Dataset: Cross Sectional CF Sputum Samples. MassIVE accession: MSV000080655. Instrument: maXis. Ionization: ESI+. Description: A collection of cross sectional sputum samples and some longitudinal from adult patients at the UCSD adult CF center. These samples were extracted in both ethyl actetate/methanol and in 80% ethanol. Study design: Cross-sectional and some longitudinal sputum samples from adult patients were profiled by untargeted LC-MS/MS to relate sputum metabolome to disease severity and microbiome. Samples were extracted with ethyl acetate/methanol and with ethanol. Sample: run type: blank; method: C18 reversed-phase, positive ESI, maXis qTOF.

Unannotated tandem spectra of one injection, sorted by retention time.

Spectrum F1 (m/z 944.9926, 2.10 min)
135.0024 (273) | 470.8742 (324) | 538.7889 (194) | 593.0433 (252) | 641.2629 (345) | 674.8503 (388) | 683.6371 (317) | 720.7608 (439)
724.9831 (302) | 743.6157 (331) | 767.6146 (209) | 773.6849 (194) | 799.7282 (288) | 833.6703 (223) | 927.0421 (165) | 942.2781 (237)
944.9916 (1000)

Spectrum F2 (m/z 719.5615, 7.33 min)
81.0704 (146) | 120.9746 (135) | 149.9413 (115) | 164.0057 (129) | 182.0569 (122) | 184.0714 (1000) | 206.7913 (120) | 215.0536 (122)
234.8826 (115) | 265.2477 (124) | 302.1427 (142) | 337.2245 (159) | 349.2001 (120) | 388.0836 (115) | 418.9740 (129) | 441.2949 (137)
542.4969 (113) | 577.5171 (146)

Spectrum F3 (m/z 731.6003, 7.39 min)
86.0967 (171) | 104.1052 (129) | 122.0307 (129) | 156.9987 (120) | 184.0732 (1000) | 185.0723 (112) | 217.0844 (144) | 286.0700 (142)
338.2876 (120) | 339.2913 (236) | 360.7808 (109) | 516.8327 (144) | 526.4260 (116) | 529.3629 (133) | 590.5489 (109) | 629.5684 (116)
674.1389 (112) | 728.9988 (123)

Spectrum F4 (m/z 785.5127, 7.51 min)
184.0736 (1000) | 187.0802 (127) | 202.9843 (109) | 216.1454 (116) | 285.0760 (128) | 310.8817 (112) | 461.1642 (107) | 471.3026 (123)
542.4912 (203) | 543.4924 (112) | 603.5280 (121) | 605.5433 (175) | 614.4233 (109) | 666.4873 (438) | 668.4925 (123) | 725.5529 (467)
726.5566 (121) | 727.5547 (110)

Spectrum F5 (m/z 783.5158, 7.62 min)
160.0369 (120) | 184.0742 (396) | 313.2655 (91) | 325.9271 (88) | 339.2898 (160) | 370.7448 (88) | 391.0178 (86) | 448.3991 (99)
531.5829 (94) | 538.1664 (88) | 636.8610 (97) | 641.5858 (99) | 666.4710 (208) | 725.5550 (1000) | 726.5605 (414) | 727.5720 (129)
781.5570 (117) | 783.5102 (259)

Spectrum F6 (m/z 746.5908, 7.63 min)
136.0856 (124) | 138.0546 (120) | 158.9649 (156) | 184.0740 (1000) | 186.0697 (156) | 204.0842 (207) | 218.9186 (133) | 339.2824 (106)
360.0294 (161) | 366.1316 (108) | 385.2730 (149) | 386.8974 (129) | 406.0258 (124) | 480.3371 (108) | 482.3008 (124) | 566.5513 (110)
568.5593 (131) | 705.5837 (126)

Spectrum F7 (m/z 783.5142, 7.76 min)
97.1017 (90) | 184.0734 (1000) | 185.0759 (191) | 186.0789 (131) | 249.1560 (92) | 283.2793 (96) | 325.2242 (92) | 471.0214 (92)
542.4903 (298) | 543.4861 (202) | 561.7231 (99) | 582.8925 (89) | 585.4101 (99) | 666.4811 (364) | 667.4816 (238) | 725.5544 (541)
726.5713 (111) | 727.5635 (88)

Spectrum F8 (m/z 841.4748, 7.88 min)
184.0721 (256) | 532.7567 (185) | 546.6200 (136) | 560.7838 (134) | 630.6154 (141) | 655.5475 (148) | 666.4871 (272) | 697.5190 (181)
699.7555 (139) | 709.1258 (127) | 725.5529 (1000) | 726.1077 (150) | 726.5579 (711) | 726.6381 (146) | 782.5816 (164) | 785.5020 (141)
835.6519 (127) | 841.4692 (204)

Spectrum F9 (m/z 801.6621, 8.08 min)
148.1865 (110) | 166.0578 (93) | 184.0735 (1000) | 185.0761 (123) | 185.1897 (110) | 195.0040 (93) | 264.2676 (100) | 284.0563 (102)
305.9729 (123) | 366.1473 (137) | 449.8572 (90) | 459.1852 (107) | 467.5336 (92) | 527.8364 (92) | 537.2912 (135) | 666.4628 (180)
726.5569 (122) | 782.5598 (102)

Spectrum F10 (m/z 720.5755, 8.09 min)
91.0161 (75) | 140.0684 (64) | 143.0556 (76) | 146.9850 (76) | 164.0046 (63) | 167.0353 (75) | 184.0738 (1000) | 185.0705 (61)
186.0916 (62) | 230.9538 (62) | 266.2913 (61) | 418.7746 (65) | 514.9907 (61) | 519.4393 (74) | 542.4891 (343) | 666.4818 (267)
667.4858 (77) | 718.5656 (69)

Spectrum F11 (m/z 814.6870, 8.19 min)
135.8215 (81) | 175.1524 (74) | 184.0742 (1000) | 185.0789 (231) | 186.0834 (82) | 208.0025 (136) | 242.0315 (104) | 274.0906 (196)
292.1947 (76) | 339.2900 (91) | 363.3642 (77) | 542.4850 (114) | 627.5255 (116) | 629.5468 (99) | 666.4811 (101) | 667.4834 (93)
725.5555 (198) | 726.5631 (83)

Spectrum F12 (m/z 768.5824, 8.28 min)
100.0862 (111) | 140.0636 (142) | 175.1472 (135) | 181.1995 (127) | 184.0721 (1000) | 184.0980 (115) | 304.9792 (113) | 338.1011 (109)
389.3117 (142) | 413.2602 (119) | 502.3340 (109) | 550.5643 (105) | 578.5175 (113) | 584.5305 (117) | 659.9125 (111) | 666.4774 (150)
725.5664 (329) | 766.5647 (135)

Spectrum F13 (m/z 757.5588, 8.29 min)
140.0730 (47) | 184.0735 (1000) | 185.0790 (61) | 186.0753 (74) | 186.8870 (52) | 204.0837 (60) | 212.0556 (56) | 264.2674 (73)
269.2285 (48) | 274.0902 (81) | 365.2956 (50) | 366.1375 (61) | 520.5079 (76) | 666.5049 (116) | 667.4860 (85) | 673.2668 (46)
725.5533 (129) | 726.5555 (97)

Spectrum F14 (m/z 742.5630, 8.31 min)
102.0908 (108) | 119.0820 (93) | 125.0021 (93) | 134.9994 (77) | 162.9568 (166) | 184.0727 (1000) | 185.0787 (84) | 186.0725 (83)
339.2937 (79) | 480.3368 (82) | 536.4757 (84) | 605.5639 (98) | 639.3823 (79) | 666.4725 (132) | 667.4759 (103) | 682.4453 (149)
683.4457 (83) | 684.4672 (83)

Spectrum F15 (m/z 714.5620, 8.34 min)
124.9999 (100) | 135.1181 (78) | 140.0683 (70) | 146.9814 (79) | 184.0742 (1000) | 185.0803 (95) | 307.1423 (77) | 355.1729 (64)
373.1566 (65) | 461.0185 (77) | 575.5067 (112) | 576.4910 (80) | 578.5477 (71) | 666.4859 (178) | 667.4865 (114) | 668.5143 (92)
703.5759 (194) | 704.5640 (83)

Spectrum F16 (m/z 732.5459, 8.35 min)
124.9977 (103) | 178.1671 (68) | 184.0727 (1000) | 185.0756 (76) | 205.1137 (70) | 209.2253 (69) | 213.1222 (74) | 247.2457 (128)
249.2095 (61) | 307.2921 (103) | 313.2693 (77) | 337.2742 (70) | 339.3340 (73) | 341.1417 (67) | 400.1949 (65) | 443.0903 (82)
666.4753 (103) | 732.5424 (79)

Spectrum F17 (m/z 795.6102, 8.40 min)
125.0000 (103) | 164.9939 (97) | 184.0732 (1000) | 303.2772 (83) | 353.2875 (86) | 430.3828 (92) | 450.0134 (92) | 542.4906 (114)
543.4883 (97) | 605.5533 (99) | 606.5522 (111) | 606.6230 (86) | 666.4797 (308) | 666.6332 (114) | 682.4540 (86) | 725.5549 (403)
726.5628 (379) | 795.6219 (106)

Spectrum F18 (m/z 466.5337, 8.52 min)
127.1135 (51) | 169.1537 (57) | 184.0741 (57) | 214.2526 (64) | 225.1271 (46) | 241.9419 (49) | 242.1182 (45) | 242.2853 (47)
284.8373 (50) | 321.8276 (67) | 331.8179 (70) | 381.3380 (43) | 397.8521 (47) | 405.1853 (65) | 420.3665 (44) | 458.7719 (42)
463.1894 (42) | 466.5328 (1000)

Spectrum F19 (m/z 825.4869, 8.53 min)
86.0967 (110) | 87.1049 (112) | 140.0673 (148) | 146.9844 (110) | 184.0733 (1000) | 203.1767 (114) | 206.0550 (154) | 230.9083 (126)
273.7353 (126) | 305.9799 (317) | 320.9117 (115) | 543.4961 (125) | 638.4980 (121) | 666.4855 (112) | 699.5197 (97) | 725.5460 (289)
730.5453 (134) | 809.5748 (104)

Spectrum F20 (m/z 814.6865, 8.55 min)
120.9680 (119) | 146.9820 (85) | 184.0729 (1000) | 185.0761 (61) | 207.9979 (135) | 274.0929 (83) | 292.1051 (56) | 540.4797 (68)
605.5490 (90) | 608.6071 (56) | 653.1583 (56) | 666.4688 (77) | 667.4859 (67) | 725.5496 (58) | 726.5605 (99) | 727.5412 (83)
811.6026 (72) | 812.5380 (65)

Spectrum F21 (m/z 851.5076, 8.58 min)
91.9592 (186) | 152.0688 (165) | 184.0744 (1000) | 185.0760 (186) | 185.0976 (183) | 288.0807 (165) | 519.2377 (165) | 542.4922 (260)
649.6524 (174) | 666.4843 (274) | 723.5220 (183) | 725.5582 (625) | 726.5540 (345) | 755.5302 (186) | 780.5576 (201) | 807.9960 (239)
848.5700 (280) | 848.6255 (180)

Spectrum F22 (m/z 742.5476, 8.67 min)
95.0878 (98) | 125.0021 (106) | 163.0258 (94) | 164.9580 (76) | 181.1460 (73) | 184.0728 (1000) | 184.1198 (70) | 184.9380 (82)
204.0985 (83) | 217.0462 (75) | 265.2734 (76) | 324.9124 (76) | 480.9922 (76) | 557.4915 (99) | 601.5211 (96) | 603.5281 (88)
605.5475 (94) | 681.5811 (83)

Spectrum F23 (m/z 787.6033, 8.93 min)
124.9957 (69) | 126.1116 (68) | 184.0740 (1000) | 185.0734 (141) | 339.2912 (82) | 366.1456 (73) | 601.5242 (85) | 603.5341 (103)
605.5502 (640) | 606.5540 (89) | 725.5528 (131) | 726.5657 (127) | 727.5518 (114) | 783.5806 (173) | 784.5659 (270) | 785.5665 (128)
785.6292 (88) | 787.5981 (180)

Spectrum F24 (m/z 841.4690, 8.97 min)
184.0727 (1000) | 203.1400 (153) | 337.2691 (182) | 464.3328 (167) | 507.6773 (158) | 519.0544 (164) | 655.5845 (245) | 666.4849 (470)
725.5485 (251) | 725.5734 (202) | 726.5711 (190) | 756.5312 (164) | 770.6541 (173) | 771.5204 (167) | 780.5444 (179) | 783.5354 (164)
837.6833 (167) | 838.5306 (161)

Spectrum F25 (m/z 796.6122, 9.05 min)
124.9378 (67) | 138.0501 (74) | 146.9834 (151) | 147.1189 (72) | 184.0737 (1000) | 195.0017 (144) | 541.4789 (93) | 542.5011 (82)
605.5373 (91) | 607.5660 (78) | 666.4860 (109) | 667.4871 (138) | 725.5618 (96) | 725.6124 (98) | 735.5263 (87) | 737.5445 (87)
794.5012 (89) | 794.6000 (82)

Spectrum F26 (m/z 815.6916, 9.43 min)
120.9674 (48) | 121.0993 (38) | 123.0849 (37) | 125.0000 (42) | 146.9842 (43) | 147.0803 (40) | 147.9858 (39) | 169.0659 (38)
184.0732 (1000) | 184.1308 (39) | 185.0798 (108) | 207.9974 (242) | 337.2867 (38) | 605.5464 (59) | 606.5349 (39) | 627.5238 (39)
628.5446 (61) | 629.6186 (38)

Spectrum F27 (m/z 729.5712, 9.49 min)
86.0968 (56) | 162.1338 (62) | 184.0734 (1000) | 185.0820 (83) | 204.1842 (67) | 337.2703 (141) | 339.2875 (71) | 361.2769 (61)
362.2798 (91) | 363.2790 (77) | 364.2599 (60) | 542.4952 (67) | 543.4936 (128) | 666.4855 (106) | 667.4857 (125) | 668.5110 (61)
725.5641 (60) | 726.5544 (64)

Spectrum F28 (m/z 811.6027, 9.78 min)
104.9060 (47) | 175.1422 (58) | 184.0734 (1000) | 185.0759 (192) | 207.9993 (272) | 337.2666 (51) | 338.2770 (97) | 339.2919 (61)
354.1476 (48) | 410.8557 (48) | 605.5521 (89) | 627.5389 (70) | 628.5361 (113) | 725.5598 (54) | 751.5193 (65) | 794.0457 (44)
807.5881 (45) | 809.5885 (82)

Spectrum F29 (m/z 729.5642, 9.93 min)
83.0855 (57) | 177.1093 (60) | 184.0731 (1000) | 265.2540 (105) | 307.2956 (92) | 337.1111 (64) | 337.2726 (68) | 339.2909 (79)
362.3039 (58) | 392.2912 (80) | 542.4885 (86) | 543.4914 (112) | 544.4954 (139) | 587.5407 (86) | 589.5451 (62) | 666.4763 (95)
668.4985 (111) | 727.5692 (58)

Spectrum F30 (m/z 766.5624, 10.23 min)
86.0969 (111) | 133.1198 (112) | 137.0195 (106) | 164.0110 (109) | 177.1100 (112) | 184.0728 (1000) | 184.0992 (119) | 185.0752 (181)
407.1283 (125) | 507.5110 (101) | 625.5146 (141) | 627.5323 (101) | 643.5309 (101) | 649.8145 (102) | 707.4794 (122) | 707.5341 (122)
709.5024 (111) | 727.4751 (112)

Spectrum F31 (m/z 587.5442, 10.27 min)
107.9737 (122) | 109.0754 (172) | 119.8510 (124) | 148.0121 (129) | 168.0333 (129) | 171.1345 (120) | 190.0195 (124) | 223.9531 (124)
267.0764 (135) | 273.1137 (120) | 278.0472 (131) | 288.9515 (118) | 291.2302 (135) | 298.2742 (135) | 305.2010 (135) | 348.0789 (144)
385.2840 (122) | 587.5474 (1000)

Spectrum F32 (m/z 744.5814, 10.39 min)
97.1075 (120) | 119.0840 (124) | 120.9678 (114) | 139.1450 (116) | 164.0072 (241) | 184.0749 (1000) | 185.1001 (110) | 185.1407 (110)
244.0549 (125) | 263.2388 (125) | 286.9511 (110) | 291.9463 (114) | 312.0456 (124) | 399.1809 (120) | 601.5160 (145) | 607.4935 (116)
703.4545 (168) | 705.4716 (149)

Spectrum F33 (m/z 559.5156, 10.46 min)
145.9421 (84) | 158.9650 (74) | 161.1228 (78) | 184.8894 (72) | 200.0661 (76) | 206.8998 (81) | 213.9704 (80) | 226.9629 (103)
227.9515 (70) | 230.9959 (115) | 253.8692 (73) | 286.0128 (81) | 355.2815 (84) | 373.1565 (91) | 381.1206 (86) | 524.4938 (95)
546.5787 (89) | 559.5118 (1000)

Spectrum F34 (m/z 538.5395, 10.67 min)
110.9141 (47) | 130.9814 (51) | 138.9105 (40) | 193.9940 (40) | 199.0238 (41) | 253.9351 (43) | 254.1791 (42) | 274.0669 (42)
281.2932 (153) | 282.2775 (1000) | 283.2824 (328) | 284.2982 (54) | 284.3307 (65) | 297.3270 (40) | 299.3051 (263) | 300.3066 (72)
343.1415 (46) | 536.6056 (313)

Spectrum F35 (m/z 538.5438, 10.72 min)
135.0050 (68) | 172.8476 (68) | 183.9393 (89) | 200.9557 (62) | 254.2400 (72) | 255.2820 (60) | 268.3095 (70) | 281.2938 (177)
282.2787 (1000) | 283.2838 (198) | 284.2872 (131) | 284.3334 (72) | 299.3069 (248) | 300.3058 (128) | 303.1248 (72) | 310.3419 (62)
337.0967 (65) | 536.6135 (692)

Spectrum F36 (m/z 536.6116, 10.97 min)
63.0499 (85) | 135.0050 (88) | 158.9639 (100) | 173.1328 (89) | 175.0291 (85) | 184.8898 (87) | 206.8887 (98) | 269.3039 (95)
281.2976 (111) | 282.2767 (411) | 283.2810 (392) | 284.2949 (102) | 284.3214 (103) | 285.3379 (119) | 298.9037 (88) | 299.3026 (100)
534.5481 (95) | 536.6096 (1000)

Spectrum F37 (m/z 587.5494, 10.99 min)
90.9765 (99) | 123.0389 (108) | 147.0107 (154) | 148.9428 (108) | 162.0481 (98) | 184.8863 (101) | 196.8573 (113) | 200.9590 (103)
208.8867 (106) | 210.8940 (103) | 216.9206 (169) | 274.9225 (114) | 281.2929 (103) | 286.3095 (99) | 288.0916 (132) | 304.0607 (131)
400.8127 (104) | 587.5505 (1000)

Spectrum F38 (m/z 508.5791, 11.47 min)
90.9784 (127) | 123.0852 (146) | 147.0179 (110) | 163.0010 (150) | 184.0233 (114) | 216.9254 (135) | 243.0632 (129) | 244.9916 (129)
268.3232 (123) | 282.2740 (164) | 305.1570 (146) | 309.1252 (135) | 324.8991 (110) | 383.2125 (127) | 384.8291 (131) | 426.8197 (143)
453.1869 (125) | 508.5821 (1000)

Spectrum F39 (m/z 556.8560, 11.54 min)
90.9772 (600) | 110.1451 (609) | 111.9340 (527) | 133.0852 (545) | 134.0340 (536) | 177.1149 (618) | 216.9228 (973) | 217.0839 (591)
218.9215 (1000) | 226.9453 (527) | 227.9480 (664) | 233.0575 (600) | 270.1190 (764) | 299.1466 (536) | 334.9532 (555) | 352.8987 (909)
369.0812 (527) | 415.1527 (627)

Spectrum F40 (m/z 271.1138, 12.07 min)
107.0676 (131) | 124.0948 (126) | 148.0607 (136) | 148.0864 (341) | 158.0716 (146) | 158.1916 (136) | 169.0633 (115) | 171.0854 (136)
173.0960 (150) | 181.0578 (126) | 185.0815 (136) | 185.1031 (150) | 199.1338 (134) | 205.0739 (174) | 229.1386 (129) | 230.1411 (1000)
231.1335 (115) | 233.9056 (115)

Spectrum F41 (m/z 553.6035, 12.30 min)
128.1534 (137) | 133.0007 (120) | 144.0774 (122) | 158.9666 (152) | 177.1075 (124) | 213.0324 (127) | 217.1080 (125) | 233.0181 (129)
254.2782 (131) | 282.2801 (173) | 293.9749 (131) | 299.1269 (171) | 379.8685 (135) | 508.5457 (1000) | 508.5899 (167) | 509.5466 (451)
550.6234 (418) | 551.6313 (363)

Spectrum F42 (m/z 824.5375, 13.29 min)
133.0786 (98) | 146.9787 (117) | 154.0239 (112) | 164.9887 (100) | 184.0713 (1000) | 207.9993 (114) | 227.9575 (117) | 242.9231 (143)
274.0906 (112) | 293.1062 (112) | 344.8749 (105) | 362.9286 (101) | 632.5546 (107) | 696.4631 (107) | 697.4743 (143) | 756.5468 (365)
757.5516 (119) | 763.5125 (129)

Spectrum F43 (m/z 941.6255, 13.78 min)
168.0336 (1000) | 211.0379 (887) | 216.0956 (791) | 304.8994 (726) | 497.8931 (952) | 631.8800 (871) | 652.5948 (807) | 669.6150 (823)
693.8061 (726) | 699.7408 (839) | 711.3096 (791) | 712.4977 (791) | 750.7789 (791) | 786.6235 (936) | 802.6161 (855) | 807.5967 (774)
831.6985 (758) | 851.0553 (968)
